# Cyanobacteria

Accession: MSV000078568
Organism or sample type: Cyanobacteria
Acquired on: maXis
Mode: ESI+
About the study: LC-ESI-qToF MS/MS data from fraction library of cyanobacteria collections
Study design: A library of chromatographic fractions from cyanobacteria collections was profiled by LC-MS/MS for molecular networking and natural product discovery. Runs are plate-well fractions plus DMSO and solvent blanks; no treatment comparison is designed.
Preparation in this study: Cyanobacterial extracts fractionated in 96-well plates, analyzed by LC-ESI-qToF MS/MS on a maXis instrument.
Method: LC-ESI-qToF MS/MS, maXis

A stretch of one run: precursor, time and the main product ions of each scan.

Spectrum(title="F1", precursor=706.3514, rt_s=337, mz=[163.9887, 388.0493, 424.0087, 425.0122, 426.0076, 431.9783, 437.9478, 438.9501, 439.9437, 456.0152, 474.9828, 475.4823, 475.9816, 476.4826, 476.9791, 477.4778, 477.9836, 493.9435, 702.4915, 703.4868, 703.9907, 704.4822], height=[71, 89, 346, 78, 117, 138, 124, 59, 91, 76, 833, 592, 1000, 549, 335, 93, 65, 125, 60, 134, 70, 70])

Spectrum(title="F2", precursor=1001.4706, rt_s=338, mz=[432.0860, 434.0789, 438.0586, 439.0654, 440.0605, 478.1120, 479.1137, 480.1109, 481.1139, 482.1116, 494.0750, 495.0764, 496.0663, 540.0626, 541.0660, 542.0616, 543.0677, 544.0638, 546.0842, 547.0835, 548.0770], height=[28, 24, 44, 24, 33, 1000, 248, 327, 92, 25, 25, 39, 39, 66, 56, 101, 54, 39, 97, 41, 50])

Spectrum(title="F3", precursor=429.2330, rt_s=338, mz=[120.0226, 125.0627, 129.9899, 147.0068, 147.9687, 164.0299, 165.0094, 165.9869, 182.0344, 183.9831, 184.9677, 185.9736, 201.9922, 202.9765, 219.9981, 221.0002, 225.1449, 380.1158, 388.1622, 408.1140, 426.1129, 427.1178], height=[70, 102, 63, 71, 68, 67, 63, 67, 67, 108, 186, 102, 126, 134, 343, 155, 100, 87, 66, 93, 1000, 495])

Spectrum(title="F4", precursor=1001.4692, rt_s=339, mz=[432.1944, 434.1966, 435.1964, 438.1684, 439.1721, 440.1694, 478.2331, 479.2339, 480.2298, 481.2346, 494.2009, 496.1905, 540.2002, 541.2051, 542.2012, 543.2088, 546.2206, 547.2245, 548.2207], height=[33, 44, 21, 58, 27, 24, 1000, 345, 350, 94, 25, 48, 84, 36, 74, 29, 94, 27, 46])

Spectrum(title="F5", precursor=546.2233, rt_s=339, mz=[136.0727, 221.0132, 237.0224, 244.0509, 290.2027, 302.1632, 386.1768, 420.1907, 440.1773, 444.1700, 444.2287, 468.2013, 468.2977, 478.2313, 479.2329, 480.2356, 481.2343, 482.2340, 497.1886, 498.1978, 526.2197, 527.2554], height=[44, 44, 51, 42, 44, 45, 54, 44, 43, 45, 42, 47, 50, 1000, 377, 293, 179, 48, 39, 93, 38, 45])

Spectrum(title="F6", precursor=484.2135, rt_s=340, mz=[164.0756, 271.9742, 388.2441, 390.2631, 420.2708, 421.2726, 424.2247, 425.2292, 426.2234, 456.2481, 477.1954, 478.2017, 480.2293, 481.2334, 482.2354, 484.2144], height=[21, 21, 35, 22, 50, 36, 106, 30, 28, 25, 28, 24, 50, 1000, 410, 34])

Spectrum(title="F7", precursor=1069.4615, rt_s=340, mz=[263.9967, 323.9941, 326.0070, 440.1606, 476.2301, 478.2321, 479.2368, 480.1646, 480.2299, 481.2289, 562.1786, 600.1887, 608.1678, 609.1890, 610.1859, 612.1798, 614.2017, 617.2474, 620.2376, 664.1314, 732.3870, 812.4055], height=[39, 50, 38, 43, 46, 1000, 330, 51, 385, 124, 51, 53, 40, 49, 55, 51, 67, 40, 42, 48, 44, 49])

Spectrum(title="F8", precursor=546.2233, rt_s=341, mz=[224.9360, 264.1389, 276.1271, 282.1458, 330.2013, 332.0575, 346.1564, 392.1919, 393.2055, 426.1887, 438.1750, 464.8195, 466.1980, 477.2120, 478.2318, 479.2370, 479.4799, 480.2321, 481.2318, 501.2375, 526.2182, 528.2015], height=[44, 37, 49, 41, 50, 46, 37, 38, 40, 40, 40, 55, 40, 43, 1000, 430, 40, 329, 96, 43, 38, 45])

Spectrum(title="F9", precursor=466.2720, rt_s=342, mz=[109.0660, 200.0503, 224.2081, 224.2349, 310.1375, 354.2271, 383.6734, 393.2092, 400.2178, 419.1994, 422.1976, 424.2212, 426.2263, 433.7448, 435.7077, 439.2503, 449.7574, 451.7561, 456.2483, 459.2270, 461.2902, 466.2691], height=[45, 55, 56, 50, 50, 47, 43, 45, 47, 50, 53, 145, 49, 49, 42, 53, 48, 60, 149, 41, 44, 1000])

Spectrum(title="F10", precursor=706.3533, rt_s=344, mz=[388.2526, 412.1636, 424.2242, 427.2332, 432.2021, 433.2039, 438.1836, 439.1813, 456.2515, 458.1856, 458.2447, 462.1729, 475.2249, 475.7261, 476.2241, 476.7235, 477.2195, 477.7243, 494.1944, 495.2051, 703.8427, 704.8526], height=[135, 105, 287, 101, 159, 131, 120, 108, 96, 138, 108, 118, 996, 384, 1000, 392, 200, 98, 152, 98, 127, 125])

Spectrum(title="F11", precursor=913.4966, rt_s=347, mz=[164.0699, 165.0565, 183.0204, 189.1623, 200.0486, 201.0328, 218.0546, 219.0551, 370.2373, 424.2230, 425.2265, 426.2202, 427.2260, 456.2503, 457.2539, 458.2485, 458.3159, 459.2489, 460.2532, 466.2823, 467.2804, 468.2650], height=[37, 38, 28, 27, 40, 47, 141, 37, 29, 395, 183, 238, 79, 1000, 334, 378, 28, 124, 33, 29, 36, 32])

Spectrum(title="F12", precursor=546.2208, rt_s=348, mz=[202.0347, 313.1911, 330.1851, 335.1292, 362.1677, 374.2010, 423.1945, 430.2248, 432.2335, 440.6783, 456.2609, 478.2313, 479.2304, 480.2296, 481.2386, 494.1982, 498.1968, 498.9987, 503.0840, 512.2140, 527.4608, 544.2005], height=[50, 56, 50, 56, 52, 62, 62, 80, 49, 68, 57, 1000, 335, 302, 177, 50, 56, 52, 72, 52, 61, 57])
